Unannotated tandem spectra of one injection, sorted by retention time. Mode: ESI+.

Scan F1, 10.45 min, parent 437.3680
252.8720; 100 | 362.3221; 100 | 369.9867; 91 | 184.9803; 86 | 284.3152; 82 | 434.7750; 77 | 113.0597; 75 | 186.8851; 70 | 300.9699; 68 | 406.7328; 68 | 243.0848; 65 | 320.8636; 63 | 371.1635; 63 | 435.2890; 60 | 184.8851; 54

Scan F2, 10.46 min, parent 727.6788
226.9487; 100 | 685.4361; 62 | 686.4272; 49 | 725.4115; 48 | 725.5132; 47 | 592.8268; 41 | 725.0217; 41 | 627.4236; 40 | 270.9833; 38 | 341.2148; 38 | 456.2915; 37 | 347.0102; 34 | 675.4885; 34 | 236.2704; 33 | 724.5189; 33 | 193.1224; 32 | 252.8726; 32 | 459.3188; 32 | 707.9717; 32 | 724.4163; 32 | 306.8847; 31 | 498.9013; 31 | 287.0934; 30 | 661.4789; 30 | 309.1128; 29 | 507.5680; 29 | 658.7130; 29 | 428.9030; 28 | 475.7937; 28 | 290.0987; 27 | 417.2623; 27 | 452.2877; 27 | 504.3452; 27 | 659.3873; 27 | 659.4462; 27 | 712.7450; 27

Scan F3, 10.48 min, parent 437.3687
179.0897; 100 | 205.2219; 100 | 157.0845; 89 | 418.9587; 89 | 269.1484; 80 | 184.8902; 77 | 315.1532; 77 | 435.1770; 77 | 152.0403; 74 | 252.8702; 74 | 380.9015; 72 | 320.8675; 70 | 434.2974; 70 | 319.3025; 67 | 301.1524; 66 | 406.2147; 66 | 391.3927; 64 | 165.0058; 62 | 199.0657; 62 | 229.2150; 62 | 435.7583; 62 | 280.1494; 61 | 435.2808; 59 | 435.3264; 59 | 119.0791; 57 | 367.0714; 57 | 371.1648; 57

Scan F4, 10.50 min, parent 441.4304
438.2415; 100 | 439.2373; 99 | 158.9623; 78 | 306.8961; 69 | 232.1225; 62 | 438.7504; 50 | 427.7249; 47 | 308.8903; 43 | 304.9771; 42 | 371.2199; 42 | 189.1551; 41 | 241.1030; 39 | 419.2197; 39 | 438.5005; 39 | 226.9522; 38 | 283.1752; 37 | 315.1595; 36 | 245.0898; 35 | 408.7496; 35 | 439.2773; 35 | 439.3551; 34 | 439.2022; 31

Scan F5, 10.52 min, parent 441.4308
315.1543; 100 | 439.2521; 96 | 362.3449; 94 | 438.4936; 92 | 229.0404; 89 | 375.2141; 80 | 306.9025; 70 | 325.1931; 70 | 438.2336; 66 | 158.9597; 65 | 203.9952; 65 | 317.0876; 62 | 273.0573; 61 | 226.9521; 59 | 245.1988; 59 | 399.2266; 59 | 421.2879; 59 | 439.2006; 58 | 156.9824; 56 | 436.1699; 56 | 439.3297; 56 | 238.9480; 55 | 387.3015; 54 | 275.1130; 52 | 171.0597; 51 | 348.3381; 51 | 439.5031; 39

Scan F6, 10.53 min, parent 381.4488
379.1970; 100 | 243.9393; 88 | 215.0592; 62 | 295.1158; 53 | 340.3583; 52 | 315.1029; 51 | 175.9520; 48 | 226.9525; 47 | 311.9177; 45

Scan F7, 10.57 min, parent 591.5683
525.2885; 100 | 173.0757; 89 | 456.8383; 54 | 479.2626; 53 | 441.2869; 52 | 184.8863; 49 | 589.3942; 42 | 158.9642; 34 | 587.5759; 34 | 185.8846; 33 | 553.4532; 32 | 533.3712; 31 | 237.1542; 30 | 367.1353; 30 | 440.9525; 30 | 481.2682; 30 | 193.0422; 29 | 369.1665; 29 | 495.3653; 29 | 164.0737; 28 | 195.0678; 28 | 252.8723; 28 | 368.1425; 28 | 588.5604; 28 | 211.0644; 28 | 419.2477; 28 | 460.3324; 28 | 256.2062; 27 | 296.2098; 27 | 338.1766; 27 | 525.3422; 27 | 586.3032; 27 | 221.1079; 26 | 503.2400; 26 | 148.0788; 26 | 172.0940; 25

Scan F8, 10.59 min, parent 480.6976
441.2962; 100 | 442.2983; 23 | 226.9461; 8 | 242.2836; 7 | 158.9675; 7 | 315.1580; 6 | 342.1030; 6 | 444.8172; 6 | 478.7864; 6 | 448.2737; 6 | 452.3021; 6 | 453.3099; 6 | 465.4050; 6 | 372.1888; 6 | 393.2160; 6 | 256.3141; 5 | 411.2217; 5 | 478.1552; 5 | 217.1896; 5 | 367.0623; 5 | 410.1087; 5 | 347.2567; 5 | 418.7127; 5 | 478.3584; 5 | 309.1881; 5 | 345.9162; 5 | 315.1862; 5 | 464.5211; 5 | 160.9684; 4 | 419.3930; 4 | 452.2344; 4 | 477.3023; 4 | 277.0791; 4 | 478.3206; 4 | 478.4883; 4

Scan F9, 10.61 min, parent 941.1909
522.5941; 100 | 523.5975; 33 | 226.9494; 19 | 524.6044; 10 | 327.9462; 6 | 364.1706; 6 | 673.8979; 6 | 290.0802; 6 | 494.5765; 5 | 525.6014; 5 | 894.6708; 5 | 568.8283; 5 | 320.8748; 5 | 529.0377; 5 | 291.9982; 5 | 605.9252; 5 | 580.3188; 5 | 201.0774; 5 | 270.9798; 5 | 465.2161; 5 | 737.1776; 5 | 786.7112; 5 | 263.1287; 5 | 442.7966; 5 | 606.6552; 5 | 308.8907; 5 | 520.5770; 5 | 681.4611; 5 | 228.9611; 4 | 291.2288; 4 | 509.5846; 4 | 702.8738; 4 | 868.8198; 4 | 498.9132; 4 | 566.8035; 4 | 523.4763; 4

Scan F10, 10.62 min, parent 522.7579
520.3960; 100 | 270.3112; 55 | 520.5818; 34 | 184.8873; 28 | 519.8279; 28 | 250.1413; 27 | 506.5363; 26 | 442.3013; 24 | 153.0582; 22 | 320.8634; 22 | 265.9604; 22 | 318.8603; 21 | 182.8931; 21 | 251.1411; 20 | 520.5359; 19 | 521.2516; 19 | 465.1730; 18 | 167.1078; 18 | 241.0524; 18 | 252.8767; 18 | 456.8434; 17 | 486.3004; 17 | 383.1518; 16 | 385.2385; 16 | 423.1708; 16 | 521.1914; 16 | 108.0811; 15 | 405.9964; 15 | 317.9336; 15 | 191.0996; 15 | 370.7888; 15 | 508.9333; 15 | 261.1247; 14 | 362.9297; 14 | 404.9586; 14 | 453.2933; 14

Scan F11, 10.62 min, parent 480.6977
441.2967; 100 | 442.2954; 14 | 478.3248; 9 | 441.1323; 9 | 129.9860; 8 | 309.9793; 8 | 440.8264; 7 | 227.9474; 7 | 445.8123; 7 | 223.0706; 6 | 421.2078; 6 | 421.3471; 6 | 461.2714; 6 | 441.3864; 6 | 173.1002; 6 | 391.1863; 6 | 432.0631; 6 | 313.1721; 6 | 221.1400; 6 | 133.0852; 5 | 338.1321; 5 | 256.3077; 5 | 150.0270; 5 | 232.1305; 5 | 327.0782; 5 | 440.3127; 5 | 441.2485; 5 | 445.0311; 5 | 452.4078; 5 | 184.8926; 5 | 442.1476; 5 | 107.9697; 5 | 477.1548; 5 | 402.6793; 5 | 443.3127; 5

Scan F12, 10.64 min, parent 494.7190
226.9515; 100 | 242.2811; 54 | 362.9283; 50 | 270.3156; 49 | 430.9206; 31 | 492.3017; 29 | 243.2878; 27 | 492.5526; 26 | 376.1373; 22 | 395.1709; 22 | 184.9005; 21 | 280.8676; 21 | 390.8552; 21 | 448.0412; 20 | 203.1223; 19 | 442.1470; 19 | 369.1959; 18 | 417.2636; 18 | 410.1482; 18 | 493.0588; 17 | 451.3411; 17 | 389.6719; 17 | 420.2403; 17 | 265.9764; 16 | 294.9327; 16 | 409.1776; 16 | 463.7828; 16 | 491.8180; 16 | 486.8175; 15 | 395.2263; 15 | 453.7904; 15 | 457.3472; 15 | 493.2184; 15 | 361.7966; 15 | 382.8046; 15 | 492.3786; 14

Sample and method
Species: Cyanobacteria
Mass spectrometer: maXis
Preparation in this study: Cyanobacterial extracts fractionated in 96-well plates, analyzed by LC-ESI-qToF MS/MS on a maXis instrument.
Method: LC-ESI-qToF MS/MS, maXis
Dataset: Cyanobacteria
